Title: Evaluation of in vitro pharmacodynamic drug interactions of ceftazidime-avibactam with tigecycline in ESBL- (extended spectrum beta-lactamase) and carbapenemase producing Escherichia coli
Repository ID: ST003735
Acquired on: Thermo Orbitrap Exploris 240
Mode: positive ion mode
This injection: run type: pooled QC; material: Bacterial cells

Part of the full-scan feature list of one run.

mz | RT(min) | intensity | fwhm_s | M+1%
487.323 | 12.79 | 6.6e5 | 5 | 18
84.081 | 12.79 | 6.4e5 | 5 | -
61.042 | 12.79 | 5.6e5 | 7 | -
129.102 | 12.79 | 5.6e5 | 8 | -
70.065 | 12.81 | 3.2e6 | 12 | -
407.196 | 12.81 | 2.0e6 | 9 | 19
122.586 | 12.81 | 1.1e6 | 7 | -
385.196 | 12.81 | 5.8e5 | 10 | 25
262.139 | 12.82 | 7.8e5 | 7 | 19
415.219 | 12.82 | 7.7e5 | 6 | 20
271.103 | 12.82 | 6.1e5 | 6 | -
150.058 | 12.84 | 2.6e6 | 49 | -
421.186 | 12.84 | 2.1e6 | 6 | 16
267.109 | 12.84 | 1.3e6 | 7 | 14
90.055 | 12.85 | 3.0e6 | 5 | -
367.197 | 12.85 | 1.6e6 | 6 | 20
532.283 | 12.85 | 8.2e5 | 7 | 19
590.788 | 12.85 | 6.6e5 | 12 | 68
393.180 | 12.85 | 5.6e5 | 6 | -
625.809 | 12.85 | 5.5e5 | 9 | 77
86.096 | 12.87 | 3.4e6 | 20 | -
72.081 | 12.88 | 2.3e6 | 13 | -
212.066 | 12.88 | 6.0e5 | 7 | -
258.145 | 12.90 | 5.5e5 | 8 | -
245.077 | 12.92 | 1.6e6 | 5 | 9
386.214 | 12.93 | 2.0e6 | 6 | 17
416.748 | 12.93 | 6.9e5 | 7 | 40
257.124 | 12.95 | 1.4e6 | 7 | -
374.214 | 12.95 | 1.3e6 | 6 | 10
311.123 | 12.95 | 1.3e6 | 6 | 12
221.077 | 12.95 | 1.1e6 | 7 | -
310.187 | 12.96 | 4.0e6 | 5 | 16
285.203 | 12.96 | 1.6e6 | 6 | -
227.114 | 12.96 | 1.5e6 | 6 | 10
278.153 | 12.96 | 1.1e6 | 4 | 14
364.135 | 12.98 | 7.3e5 | 7 | 21
399.238 | 12.99 | 2.8e6 | 9 | -
130.097 | 13.01 | 1.8e6 | 8 | 7
60.055 | 13.01 | 8.8e5 | 7 | -
529.361 | 13.01 | 6.2e5 | 6 | -
523.342 | 13.02 | 5.6e6 | 6 | 21
70.065 | 13.02 | 3.8e6 | 11 | -
157.108 | 13.02 | 2.2e6 | 8 | -
697.453 | 13.02 | 2.1e6 | 5 | 30
355.250 | 13.02 | 1.0e6 | 6 | -
180.135 | 13.02 | 9.9e5 | 7 | -
512.293 | 13.02 | 8.4e5 | 6 | 26
371.212 | 13.02 | 6.4e5 | 6 | -
112.087 | 13.04 | 6.6e5 | 8 | -
228.417 | 13.04 | 5.5e5 | 6 | -
197.101 | 13.05 | 1.0e6 | 9 | -
175.151 | 13.07 | 1.1e6 | 8 | -
175.088 | 13.07 | 9.4e5 | 8 | -
176.125 | 13.08 | 9.8e5 | 9 | -
171.149 | 13.10 | 8.9e5 | 7 | -
633.338 | 13.10 | 5.4e5 | 15 | 76
285.084 | 13.12 | 1.5e6 | 8 | 8
131.129 | 13.13 | 1.8e6 | 4 | -
201.111 | 13.13 | 8.8e5 | 6 | 20
416.225 | 13.13 | 8.7e5 | 10 | 21
429.245 | 13.13 | 6.2e5 | 6 | -
401.214 | 13.15 | 1.2e6 | 5 | 16
416.166 | 13.15 | 8.8e5 | 6 | 20
432.220 | 13.15 | 5.8e5 | 6 | 15
311.173 | 13.16 | 1.0e6 | 4 | -
102.055 | 13.16 | 5.8e5 | 310 | -
192.087 | 13.16 | 5.7e5 | 7 | -
427.709 | 13.16 | 5.5e5 | 8 | 36
239.114 | 13.16 | 5.4e5 | 6 | -
86.096 | 13.18 | 3.1e6 | 6 | -
84.079 | 13.18 | 5.8e5 | 6 | -
303.112 | 13.19 | 2.1e6 | 6 | 13
372.224 | 13.19 | 6.5e5 | 9 | -
244.165 | 13.21 | 5.8e6 | 17 | 12
166.086 | 13.21 | 4.5e6 | 38 | -
90.055 | 13.21 | 3.2e6 | 18 | -
156.077 | 13.21 | 1.7e6 | 10 | 6
479.724 | 13.21 | 8.0e5 | 9 | 50
569.759 | 13.21 | 6.3e5 | 10 | 47
475.262 | 13.21 | 6.0e5 | 6 | -
700.333 | 13.21 | 6.0e5 | 8 | 50
129.102 | 13.22 | 1.9e6 | 5 | -
213.098 | 13.22 | 1.4e6 | 8 | 11
256.645 | 13.22 | 7.9e5 | 7 | -
512.282 | 13.24 | 1.2e6 | 8 | -
569.777 | 13.24 | 1.0e6 | 10 | 53
373.232 | 13.24 | 6.4e5 | 7 | 39
346.208 | 13.25 | 2.6e6 | 7 | 16
358.208 | 13.25 | 2.0e6 | 11 | 24
272.172 | 13.25 | 1.9e6 | 17 | 13
157.108 | 13.25 | 1.9e6 | 5 | -
240.171 | 13.25 | 9.5e5 | 3 | -
161.128 | 13.25 | 6.3e5 | 5 | -
258.194 | 13.25 | 5.4e5 | 3 | -
286.151 | 13.27 | 7.3e5 | 6 | -
136.106 | 13.28 | 1.7e6 | 10 | -
101.107 | 13.28 | 1.1e6 | 10 | -
284.171 | 13.28 | 7.7e5 | 18 | -
148.110 | 13.30 | 4.5e6 | 9 | 8
269.149 | 13.30 | 1.1e6 | 10 | -
317.193 | 13.30 | 8.5e5 | 8 | -
477.270 | 13.30 | 7.6e5 | 7 | -
131.083 | 13.30 | 7.3e5 | 7 | -
228.417 | 13.30 | 6.6e5 | 9 | -
655.340 | 13.30 | 5.4e5 | 9 | -
147.117 | 13.31 | 4.5e6 | 6 | -
147.118 | 13.31 | 1.8e6 | 9 | -
173.128 | 13.31 | 1.1e6 | 14 | -
439.218 | 13.33 | 4.0e6 | 6 | 21
147.089 | 13.33 | 1.3e6 | 7 | -
373.208 | 13.33 | 7.9e5 | 6 | -
87.093 | 13.33 | 7.3e5 | 7 | -
104.126 | 13.35 | 3.6e6 | 10 | -
371.232 | 13.35 | 1.6e6 | 11 | 21
147.102 | 13.35 | 6.0e5 | 8 | -
69.070 | 13.35 | 5.8e5 | 9 | -
542.293 | 13.36 | 1.4e6 | 10 | -
459.267 | 13.36 | 6.9e5 | 7 | -
277.139 | 13.38 | 2.4e6 | 6 | 16
290.146 | 13.38 | 2.3e6 | 6 | 11
396.236 | 13.38 | 7.7e5 | 8 | -
104.120 | 13.38 | 5.8e5 | 9 | -
333.213 | 13.39 | 5.2e6 | 8 | 20
375.223 | 13.41 | 4.4e6 | 7 | 19
490.250 | 13.41 | 3.3e6 | 7 | 22
390.198 | 13.41 | 5.5e5 | 7 | -
507.277 | 13.42 | 2.9e6 | 10 | 51
557.303 | 13.42 | 2.7e6 | 7 | 25
695.829 | 13.42 | 7.9e5 | 13 | 18
376.219 | 13.42 | 6.1e5 | 7 | -
70.065 | 13.44 | 2.6e6 | 5 | -
218.150 | 13.44 | 2.3e6 | 7 | 11
72.081 | 13.44 | 1.9e6 | 7 | -
331.208 | 13.44 | 1.5e6 | 8 | 13
494.308 | 13.45 | 8.3e5 | 19 | 27
86.098 | 13.45 | 6.6e5 | 9 | -
388.219 | 13.45 | 6.4e5 | 11 | -
695.328 | 13.47 | 1.1e6 | 15 | 28
258.145 | 13.47 | 9.3e5 | 7 | 11
205.118 | 13.47 | 5.5e5 | 7 | -
247.658 | 13.47 | 5.3e5 | 8 | -
250.092 | 13.48 | 5.4e5 | 6 | -
285.203 | 13.50 | 3.4e6 | 8 | 12
249.045 | 13.50 | 2.0e6 | 6 | -
241.031 | 13.50 | 1.1e6 | 6 | -
245.038 | 13.50 | 8.8e5 | 6 | -
662.312 | 13.50 | 6.9e5 | 15 | 57
90.055 | 13.51 | 2.7e6 | 4 | -
72.081 | 13.51 | 2.2e6 | 4 | -
143.105 | 13.51 | 7.9e5 | 7 | -
278.651 | 13.51 | 5.9e5 | 7 | 24
304.161 | 13.53 | 1.8e6 | 6 | 12
304.174 | 13.53 | 8.0e5 | 6 | -
118.086 | 13.56 | 3.0e6 | 14 | -
72.081 | 13.56 | 2.2e6 | 10 | -
120.065 | 13.58 | 2.1e6 | 38 | -
150.058 | 13.59 | 2.4e6 | 12 | -
555.277 | 13.59 | 8.1e5 | 8 | 31
251.191 | 13.59 | 6.8e5 | 10 | 34
690.312 | 13.61 | 1.2e6 | 13 | 70
501.375 | 13.61 | 1.2e6 | 12 | 25
526.243 | 13.61 | 7.0e5 | 12 | 61
467.225 | 13.61 | 5.7e5 | 6 | -
290.146 | 13.62 | 1.0e6 | 6 | 14
289.187 | 13.62 | 8.3e5 | 9 | 15
397.256 | 13.64 | 2.8e6 | 10 | 21
427.709 | 13.64 | 1.2e6 | 11 | 34
277.139 | 13.64 | 1.0e6 | 7 | 13
243.109 | 13.64 | 1.0e6 | 9 | 10
192.086 | 13.64 | 5.6e5 | 12 | -
166.086 | 13.67 | 4.1e6 | 7 | -
360.199 | 13.67 | 8.2e5 | 7 | 17
409.752 | 13.67 | 5.9e5 | 9 | 61
115.086 | 13.68 | 3.1e6 | 3 | 9
247.153 | 13.68 | 8.7e5 | 6 | -
354.177 | 13.68 | 8.4e5 | 7 | 20
276.155 | 13.70 | 2.1e6 | 6 | 13
421.212 | 13.70 | 5.4e5 | 12 | -
90.055 | 13.71 | 2.9e6 | 13 | -
490.250 | 13.73 | 2.0e6 | 7 | 22
70.065 | 13.75 | 5.9e6 | 12 | 4
262.139 | 13.76 | 3.2e6 | 6 | 13
301.223 | 13.76 | 3.1e6 | 15 | 15
84.081 | 13.76 | 1.7e6 | 30 | -
74.060 | 13.76 | 8.1e5 | 18 | -
766.869 | 13.76 | 5.8e5 | 11 | 77
129.102 | 13.78 | 4.2e6 | 6 | -
481.316 | 13.78 | 7.6e5 | 6 | 22
166.086 | 13.79 | 4.1e6 | 9 | -
72.081 | 13.79 | 2.1e6 | 7 | -
104.070 | 13.79 | 1.5e6 | 73 | -
240.171 | 13.79 | 1.0e6 | 7 | 12
258.194 | 13.79 | 9.3e5 | 6 | 8
223.144 | 13.79 | 5.5e5 | 7 | -
588.407 | 13.81 | 3.3e6 | 7 | 30
294.707 | 13.81 | 3.2e6 | 7 | 24
526.298 | 13.81 | 5.7e5 | 9 | 34
129.604 | 13.81 | 5.6e5 | 8 | -
577.775 | 13.82 | 8.2e5 | 16 | 18
439.195 | 13.82 | 7.2e5 | 7 | 32
